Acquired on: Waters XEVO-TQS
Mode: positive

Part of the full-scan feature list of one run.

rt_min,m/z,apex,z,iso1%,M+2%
7.59,607.768,6.6e6,-,-,-
7.59,628.059,5.8e6,-,-,-
7.65,754.474,1.2e7,-,-,-
7.65,667.104,8.7e6,-,-,-
7.65,666.912,8.6e6,-,-,-
7.65,303.644,8.0e6,-,-,-
7.65,140.009,7.1e6,-,-,-
7.70,797.871,1.1e7,-,-,-
7.70,606.616,8.3e6,-,-,-
7.70,579.028,7.7e6,-,-,-
7.70,539.982,7.5e6,-,-,-
7.70,711.334,7.2e6,-,-,-
7.70,474.178,7.0e6,-,-,-
7.70,518.538,6.3e6,-,-,-
7.75,623.387,7.6e6,-,-,-
7.75,563.922,7.2e6,-,-,-
7.80,562.449,8.3e6,-,-,-
7.80,540.558,7.7e6,-,-,-
7.80,520.075,7.1e6,-,-,-
7.80,535.245,7.1e6,-,-,-
7.80,564.370,6.8e6,-,-,-
7.80,520.267,6.6e6,-,-,-
7.80,518.602,6.3e6,-,-,-
7.80,564.434,6.2e6,-,-,-
7.86,584.149,9.7e6,-,-,-
7.86,584.085,8.2e6,-,-,-
7.86,579.092,7.8e6,-,-,-
7.91,583.829,8.3e6,-,-,-
7.91,519.882,7.4e6,-,-,-
7.91,650.398,6.7e6,-,-,-
7.91,652.254,6.3e6,-,-,-
7.96,534.733,8.5e6,-,-,-
7.96,666.784,8.1e6,-,-,-
7.96,474.370,8.0e6,-,-,-
7.96,607.832,7.7e6,-,-,-
7.96,652.382,7.2e6,-,-,-
7.96,520.331,7.1e6,-,-,-
7.96,533.581,6.3e6,-,-,-
8.01,490.565,1.2e7,-,-,-
8.01,606.360,8.6e6,-,-,-
8.01,562.578,8.1e6,-,-,-
8.01,651.934,8.1e6,-,-,-
8.01,240.074,7.7e6,-,-,-
8.01,623.259,7.4e6,-,-,-
8.01,755.114,6.4e6,-,-,-
8.07,117.729,1.4e7,-,-,-
8.07,754.602,1.0e7,-,-,-
8.07,518.474,8.0e6,-,-,-
8.07,621.594,7.5e6,-,-,-
8.07,628.443,6.3e6,-,-,-
8.12,606.232,8.5e6,-,-,-
8.12,578.836,8.4e6,-,-,-
8.12,608.216,7.8e6,-,-,-
8.12,584.021,7.4e6,-,-,-
8.12,139.881,7.2e6,-,-,-
8.12,608.408,7.1e6,-,-,-
8.12,474.114,6.5e6,-,-,-
8.17,518.154,8.6e6,-,-,-
8.17,584.597,8.2e6,-,-,-
8.17,562.129,8.0e6,-,-,-
8.17,622.810,7.3e6,-,-,-
8.17,711.398,7.2e6,-,-,-
8.17,667.296,7.2e6,-,-,-
8.17,520.394,6.5e6,-,-,-
8.17,651.806,6.4e6,-,-,-
8.17,474.434,6.4e6,-,-,-
8.17,842.291,6.3e6,-,-,-
8.17,490.885,6.1e6,-,-,-
8.23,518.282,8.9e6,-,-,-
8.23,579.156,8.6e6,-,-,-
8.23,578.900,8.6e6,-,-,-
8.23,563.986,8.4e6,-,-,-
8.23,563.794,7.0e6,-,-,-
8.23,628.635,6.2e6,-,-,-
8.23,650.462,6.2e6,-,-,-
8.28,150.060,2.3e7,-,-,-
8.28,628.187,7.6e6,-,-,-
8.28,474.306,7.1e6,-,-,-
8.28,583.893,7.0e6,-,-,-
8.28,496.390,6.3e6,-,-,-
8.28,490.757,5.8e6,-,-,-
8.33,579.220,8.4e6,-,-,-
8.33,606.104,7.6e6,-,-,-
8.33,652.062,7.5e6,-,-,-
8.38,797.999,1.2e7,-,-,-
8.38,534.669,1.0e7,-,-,-
8.38,797.743,9.0e6,-,-,-
8.38,535.117,7.0e6,-,-,-
8.38,652.126,6.7e6,-,-,-
8.44,578.708,1.1e7,-,-,-
8.44,666.720,9.8e6,-,-,-
8.44,754.795,7.5e6,-,-,-
8.44,579.348,7.3e6,-,-,-
8.44,667.360,6.9e6,-,-,-
8.44,798.767,6.3e6,-,-,-
8.49,496.198,8.8e6,-,-,-
8.49,750.314,8.1e6,-,-,-
8.49,520.138,7.1e6,-,-,-
8.49,606.168,6.8e6,-,-,-
8.49,841.971,6.3e6,-,-,-
8.49,695.972,6.2e6,-,-,-
8.49,579.412,5.6e6,-,-,-
8.54,628.571,8.3e6,-,-,-
8.54,842.035,6.9e6,-,-,-
8.54,628.443,6.7e6,-,-,-
8.54,606.616,6.5e6,-,-,-
8.54,564.434,5.6e6,-,-,-
8.60,150.189,2.4e7,-,-,-
8.60,150.381,1.9e7,-,-,-
8.60,628.379,8.9e6,-,-,-
8.60,606.552,7.4e6,-,-,-
8.60,240.074,6.7e6,-,-,-
8.60,797.679,6.2e6,-,-,-
8.65,150.253,2.4e7,-,-,-
8.65,474.370,7.0e6,-,-,-
8.65,535.181,6.7e6,-,-,-
8.65,562.065,6.7e6,-,-,-
8.65,474.498,6.3e6,-,-,-
8.70,150.125,2.5e7,-,-,-
8.70,150.317,2.3e7,-,-,-
8.70,149.740,1.8e7,-,-,-
8.70,149.676,1.6e7,-,-,-
8.70,533.581,7.4e6,-,-,-
8.70,623.323,7.4e6,-,-,-
8.70,540.622,6.7e6,-,-,-
8.70,518.090,5.6e6,-,-,-
8.70,752.490,5.3e6,-,-,-
8.75,149.932,2.4e7,-,-,-
8.75,149.996,2.3e7,-,-,-
8.75,535.245,6.0e6,-,-,-
8.75,672.289,6.0e6,-,-,-
8.75,518.602,5.7e6,-,-,-
8.81,562.449,7.7e6,-,-,-
8.81,607.896,7.3e6,-,-,-
8.81,651.998,7.0e6,-,-,-
8.81,667.040,6.4e6,-,-,-
8.81,445.629,6.4e6,-,-,-
8.81,584.725,5.7e6,-,-,-
8.81,696.228,5.1e6,-,-,-
8.86,150.445,1.1e7,-,-,-
8.86,446.589,7.8e6,-,-,-
8.86,608.152,7.6e6,-,-,-
8.86,606.296,7.4e6,-,-,-
8.86,490.693,7.0e6,-,-,-
8.86,520.075,6.8e6,-,-,-
8.86,709.541,6.4e6,-,-,-
8.86,496.326,6.3e6,-,-,-
8.86,562.001,6.0e6,-,-,-
8.91,149.868,2.1e7,-,-,-
8.91,149.804,2.1e7,-,-,-
8.91,608.280,7.5e6,-,-,-
8.91,666.912,6.2e6,-,-,-
8.96,561.937,7.4e6,-,-,-
9.02,149.612,9.6e6,-,-,-
9.02,623.387,6.1e6,-,-,-
9.07,445.693,1.0e7,-,-,-
9.07,753.642,8.4e6,-,-,-
9.07,534.925,6.0e6,-,-,-
9.12,540.494,1.1e7,-,-,-
9.12,540.046,6.8e6,-,-,-
9.17,562.578,7.2e6,-,-,-
9.33,683.746,2.9e7,-,-,-
9.33,683.874,2.7e7,-,-,-
9.33,684.066,2.7e7,-,-,-
9.33,683.682,2.6e7,-,-,-
9.33,683.810,2.6e7,-,-,-
9.33,683.938,2.5e7,-,-,-
9.33,684.195,2.5e7,-,-,-
9.33,684.002,2.5e7,-,-,-
9.33,683.618,2.4e7,-,-,-
9.33,684.130,2.4e7,-,-,-
9.33,684.322,2.2e7,-,-,-
9.33,684.514,2.2e7,-,-,-
9.33,684.258,2.2e7,-,-,-
9.33,684.899,2.0e7,-,-,-
9.33,684.387,2.0e7,-,-,-
9.33,683.554,2.0e7,-,-,-
9.33,683.490,1.9e7,-,-,-
9.33,684.450,1.9e7,-,-,-
9.33,684.771,1.8e7,-,-,-
9.33,685.027,1.8e7,-,-,-
9.33,684.835,1.8e7,-,-,-
9.33,684.963,1.7e7,-,-,-
9.33,683.426,1.7e7,-,-,-
9.33,684.643,1.7e7,-,-,-
9.33,684.579,1.7e7,-,-,-
9.33,684.706,1.7e7,-,-,-
9.33,685.347,1.7e7,-,-,-
9.33,685.155,1.6e7,-,-,-
9.33,685.859,1.6e7,-,-,-
9.33,685.091,1.5e7,-,-,-
9.33,685.283,1.5e7,-,-,-
9.33,685.603,1.5e7,-,-,-
9.33,685.923,1.5e7,-,-,-
9.33,685.411,1.5e7,-,-,-
9.33,685.795,1.4e7,-,-,-
9.33,685.219,1.4e7,-,-,-
9.33,685.731,1.4e7,-,-,-
9.33,686.051,1.4e7,-,-,-
9.33,685.475,1.4e7,-,-,-
9.33,685.987,1.4e7,-,-,-
9.33,685.667,1.3e7,-,-,-
9.33,685.539,1.3e7,-,-,-
9.33,686.243,1.2e7,-,-,-
9.33,686.179,1.2e7,-,-,-
9.33,686.115,1.1e7,-,-,-
9.33,460.031,8.6e6,-,-,-
9.39,562.193,7.6e6,-,-,-
9.44,757.739,3.4e7,-,-,-
9.44,757.803,3.2e7,-,-,-
9.44,758.059,3.1e7,-,-,-
9.44,757.867,3.0e7,-,-,-
9.44,757.931,3.0e7,-,-,-
9.44,757.995,3.0e7,-,-,-
9.44,758.123,2.7e7,-,-,-
9.44,757.675,2.7e7,-,-,-
9.44,757.611,2.5e7,-,-,-
9.44,758.251,2.5e7,-,-,-
9.44,758.187,2.5e7,-,-,-
9.44,759.851,2.4e7,-,-,-
9.44,758.635,2.4e7,-,-,-
9.44,759.019,2.4e7,-,-,-
9.44,757.483,2.4e7,-,-,-
9.44,758.315,2.3e7,-,-,-
9.44,759.531,2.3e7,-,-,-
9.44,758.955,2.3e7,-,-,-
9.44,758.379,2.3e7,-,-,-
9.44,757.547,2.2e7,-,-,-
9.44,758.763,2.2e7,-,-,-
9.44,758.891,2.2e7,-,-,-
9.44,758.699,2.2e7,-,-,-
9.44,759.083,2.2e7,-,-,-
9.44,758.571,2.2e7,-,-,-
9.44,758.827,2.2e7,-,-,-
9.44,759.147,2.1e7,-,-,-
9.44,758.443,2.1e7,-,-,-
9.44,759.403,2.0e7,-,-,-
9.44,758.507,2.0e7,-,-,-
9.44,759.467,2.0e7,-,-,-
9.44,759.787,2.0e7,-,-,-
9.44,759.723,2.0e7,-,-,-
9.44,759.211,2.0e7,-,-,-
9.44,759.595,2.0e7,-,-,-
9.44,759.979,1.9e7,-,-,-
9.44,757.419,1.9e7,-,-,-
9.44,759.915,1.9e7,-,-,-
9.44,760.043,1.8e7,-,-,-
9.44,759.339,1.8e7,-,-,-
9.44,759.659,1.8e7,-,-,-
9.44,760.171,1.7e7,-,-,-
9.44,760.107,1.6e7,-,-,-
9.44,759.275,1.6e7,-,-,-
9.44,760.235,1.6e7,-,-,-
9.44,760.299,1.5e7,-,-,-
9.44,757.355,1.3e7,-,-,-
9.44,760.683,1.1e7,-,-,-
9.44,798.639,1.0e7,-,-,-
9.44,798.703,9.3e6,-,-,-
9.44,798.767,9.0e6,-,-,-
9.44,798.831,8.3e6,-,-,-
9.49,760.363,1.3e7,-,-,-
9.49,542.094,1.0e7,-,-,-
9.54,831.986,1.1e7,-,-,-
9.54,542.478,1.1e7,-,-,-
9.54,542.222,1.1e7,-,-,-
9.54,542.158,1.0e7,-,-,-
9.54,542.606,9.3e6,-,-,-
9.54,541.966,8.4e6,-,-,-
9.60,831.922,1.4e7,-,-,-
9.60,832.050,1.4e7,-,-,-
9.60,831.858,1.3e7,-,-,-
9.60,831.794,1.3e7,-,-,-
9.60,832.242,1.2e7,-,-,-
9.60,832.114,1.2e7,-,-,-
9.60,831.666,1.1e7,-,-,-
9.60,831.730,1.1e7,-,-,-
9.60,542.350,1.0e7,-,-,-
9.60,542.414,1.0e7,-,-,-
9.60,542.286,1.0e7,-,-,-
9.60,832.754,1.0e7,-,-,-
9.60,833.010,1.0e7,-,-,-
9.60,832.370,9.7e6,-,-,-
9.60,542.542,9.5e6,-,-,-
9.70,570.387,2.2e7,-,-,-
9.70,570.323,2.1e7,-,-,-
9.70,570.195,2.1e7,-,-,-
9.70,570.643,1.9e7,-,-,-
9.70,570.067,1.9e7,-,-,-
9.70,570.707,1.8e7,-,-,-
9.70,569.939,1.3e7,-,-,-
9.70,570.835,1.2e7,-,-,-
9.70,571.219,1.2e7,-,-,-
9.70,571.603,1.1e7,-,-,-
9.70,570.963,1.1e7,-,-,-
9.70,571.091,1.1e7,-,-,-
9.70,569.875,1.0e7,-,-,-
9.70,571.475,9.7e6,-,-,-
9.76,570.451,2.2e7,-,-,-
9.76,570.515,2.1e7,-,-,-
9.76,570.259,2.1e7,-,-,-
9.76,570.131,2.0e7,-,-,-
9.76,570.579,1.8e7,-,-,-
9.76,570.003,1.6e7,-,-,-
9.76,570.771,1.4e7,-,-,-
9.76,570.899,1.1e7,-,-,-
9.76,571.347,1.0e7,-,-,-
9.76,571.155,9.6e6,-,-,-
9.86,798.447,1.2e7,-,-,-
9.91,474.178,9.1e6,-,-,-
9.97,609.945,9.9e6,-,-,-
10.07,752.362,1.1e7,-,-,-
10.12,610.137,9.6e6,-,-,-
10.12,518.474,9.4e6,-,-,-
10.12,610.201,9.3e6,-,-,-
10.18,584.469,1.5e7,-,-,-
10.18,794.351,1.3e7,-,-,-
10.18,798.383,1.2e7,-,-,-
10.18,752.426,1.2e7,-,-,-
10.18,820.593,1.2e7,-,-,-
10.18,754.538,1.1e7,-,-,-
10.18,820.657,1.1e7,-,-,-
10.18,794.670,1.1e7,-,-,-
10.18,711.270,1.1e7,-,-,-
10.18,820.017,1.0e7,-,-,-
10.18,606.488,1.0e7,-,-,-
10.18,609.881,9.9e6,-,-,-
10.18,518.218,9.8e6,-,-,-
10.18,562.578,9.2e6,-,-,-
10.23,820.145,1.5e7,-,-,-
10.23,820.529,1.3e7,-,-,-
10.23,794.222,1.3e7,-,-,-
10.23,820.081,1.3e7,-,-,-
10.23,794.414,1.2e7,-,-,-
10.23,820.401,1.2e7,-,-,-
10.23,711.206,1.1e7,-,-,-
10.23,754.602,1.1e7,-,-,-
10.23,610.009,1.1e7,-,-,-
10.23,754.666,1.0e7,-,-,-
10.23,709.477,1.0e7,-,-,-
10.23,610.073,1.0e7,-,-,-
10.28,794.286,1.3e7,-,-,-
10.28,820.465,1.3e7,-,-,-
10.28,820.209,1.3e7,-,-,-
10.28,794.478,1.2e7,-,-,-
10.28,820.273,1.2e7,-,-,-
10.28,562.129,1.1e7,-,-,-
10.28,794.543,1.1e7,-,-,-
10.28,794.607,1.1e7,-,-,-
10.33,794.030,1.2e7,-,-,-
10.33,808.496,1.2e7,-,-,-
10.33,794.094,1.1e7,-,-,-
10.33,796.399,9.4e6,-,-,-
10.39,808.240,1.4e7,-,-,-
10.39,808.560,1.4e7,-,-,-
10.39,808.688,1.2e7,-,-,-
10.39,808.176,1.2e7,-,-,-
10.39,808.304,1.2e7,-,-,-
10.39,820.337,1.1e7,-,-,-
10.39,807.984,1.0e7,-,-,-
10.39,808.752,9.5e6,-,-,-
10.39,797.743,9.4e6,-,-,-
10.39,808.880,9.1e6,-,-,-
10.39,528.332,8.8e6,-,-,-
10.39,609.561,8.4e6,-,-,-
10.44,822.321,1.4e7,-,-,-
10.44,822.513,1.4e7,-,-,-
10.44,808.624,1.2e7,-,-,-
10.44,822.641,1.2e7,-,-,-
10.44,822.065,1.1e7,-,-,-
10.44,822.001,1.1e7,-,-,-
10.44,808.368,1.1e7,-,-,-
10.44,796.207,1.1e7,-,-,-
10.44,798.575,1.0e7,-,-,-
10.44,808.112,1.0e7,-,-,-
10.44,796.463,1.0e7,-,-,-
10.44,609.753,1.0e7,-,-,-
10.44,796.591,9.9e6,-,-,-
10.44,808.816,9.6e6,-,-,-
10.44,808.944,9.5e6,-,-,-
10.49,808.432,1.3e7,-,-,-
10.49,822.705,1.2e7,-,-,-
10.49,798.511,1.2e7,-,-,-
10.49,808.048,1.2e7,-,-,-
10.49,535.437,8.6e6,-,-,-
10.55,822.129,1.2e7,-,-,-
10.55,822.577,1.1e7,-,-,-
10.55,570.131,1.0e7,-,-,-
10.55,584.661,8.5e6,-,-,-
10.60,822.257,1.3e7,-,-,-
10.60,822.193,1.2e7,-,-,-
10.60,797.999,1.1e7,-,-,-
10.60,666.720,9.8e6,-,-,-
10.60,684.195,9.1e6,-,-,-
10.60,473.858,8.8e6,-,-,-
10.65,822.385,1.2e7,-,-,-
10.65,797.807,1.2e7,-,-,-
10.65,822.449,1.2e7,-,-,-
10.65,489.669,1.1e7,-,-,-
10.65,752.426,9.1e6,-,-,-
10.65,606.104,8.9e6,-,-,-
